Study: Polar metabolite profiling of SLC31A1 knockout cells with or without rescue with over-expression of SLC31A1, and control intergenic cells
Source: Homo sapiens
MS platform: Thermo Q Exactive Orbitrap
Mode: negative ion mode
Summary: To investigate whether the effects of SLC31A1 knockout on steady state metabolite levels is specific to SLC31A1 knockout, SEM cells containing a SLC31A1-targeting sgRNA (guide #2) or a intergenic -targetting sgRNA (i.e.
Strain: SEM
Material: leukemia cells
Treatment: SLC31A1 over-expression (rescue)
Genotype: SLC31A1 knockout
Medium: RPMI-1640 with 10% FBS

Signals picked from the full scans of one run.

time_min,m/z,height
2.03,443.201,4.6e5
2.04,212.012,4.0e6
2.04,257.982,3.6e6
2.04,257.187,3.3e6
2.04,675.381,3.3e6
2.04,493.197,2.6e6
2.04,359.169,2.4e6
2.04,271.166,2.1e6
2.04,200.129,1.9e6
2.04,743.555,1.6e6
2.04,214.009,1.4e6
2.04,177.092,1.4e6
2.04,229.959,9.6e5
2.04,350.194,9.5e5
2.04,149.097,9.3e5
2.04,475.228,9.1e5
2.04,356.172,8.9e5
2.04,202.145,8.9e5
2.04,456.272,8.4e5
2.04,391.195,8.4e5
2.04,356.959,8.3e5
2.04,546.214,8.0e5
2.04,232.044,7.5e5
2.04,685.577,7.0e5
2.04,501.293,6.5e5
2.04,226.181,6.3e5
2.04,471.070,6.2e5
2.04,401.302,6.1e5
2.04,167.108,6.1e5
2.04,362.958,5.7e5
2.04,404.276,5.4e5
2.04,220.049,5.3e5
2.04,291.031,5.2e5
2.04,402.297,4.8e5
2.04,421.943,3.9e5
2.04,631.467,3.8e5
2.04,575.949,3.6e5
2.06,575.404,2.9e6
2.06,377.258,1.7e6
2.06,352.113,1.6e6
2.06,235.061,6.6e5
2.06,537.192,4.8e5
2.06,299.187,4.1e5
2.07,238.218,3.9e6
2.07,299.234,2.9e6
2.07,621.298,1.9e6
2.07,185.118,1.4e6
2.07,457.186,1.1e6
2.07,287.185,1.1e6
2.07,363.264,1.0e6
2.07,611.241,1.0e6
2.07,343.213,9.1e5
2.07,457.266,8.9e5
2.07,141.092,8.8e5
2.07,153.092,8.8e5
2.07,249.047,8.8e5
2.07,163.113,7.5e5
2.07,716.525,7.5e5
2.07,665.324,7.0e5
2.07,415.282,6.2e5
2.07,297.055,5.9e5
2.07,255.114,5.8e5
2.07,307.112,5.6e5
2.07,85.322,5.6e5
2.07,240.161,5.5e5
2.07,169.123,5.0e5
2.07,371.219,4.0e5
2.07,608.322,3.9e5
2.07,641.523,3.8e5
2.08,387.287,1.7e6
2.08,344.027,1.3e6
2.08,337.133,1.0e6
2.08,269.187,9.5e5
2.08,647.350,8.4e5
2.08,287.215,6.0e5
2.09,330.100,2.0e6
2.09,341.303,1.9e6
2.09,368.292,1.7e6
2.09,225.008,1.6e6
2.09,448.307,1.6e6
2.09,369.213,1.4e6
2.09,384.287,1.4e6
2.09,413.240,9.9e5
2.09,431.202,9.1e5
2.09,379.255,6.1e5
2.09,463.228,6.0e5
2.09,383.292,5.6e5
2.09,472.376,5.3e5
2.09,412.244,3.4e5
2.11,601.456,2.3e6
2.11,415.246,9.3e5
2.11,327.265,8.5e5
2.11,556.234,4.9e5
2.11,300.238,4.7e5
2.11,389.164,4.2e5
2.11,603.325,3.9e5
2.11,457.365,3.5e5
2.11,677.522,3.4e5
2.12,355.261,4.0e6
2.12,271.203,3.8e6
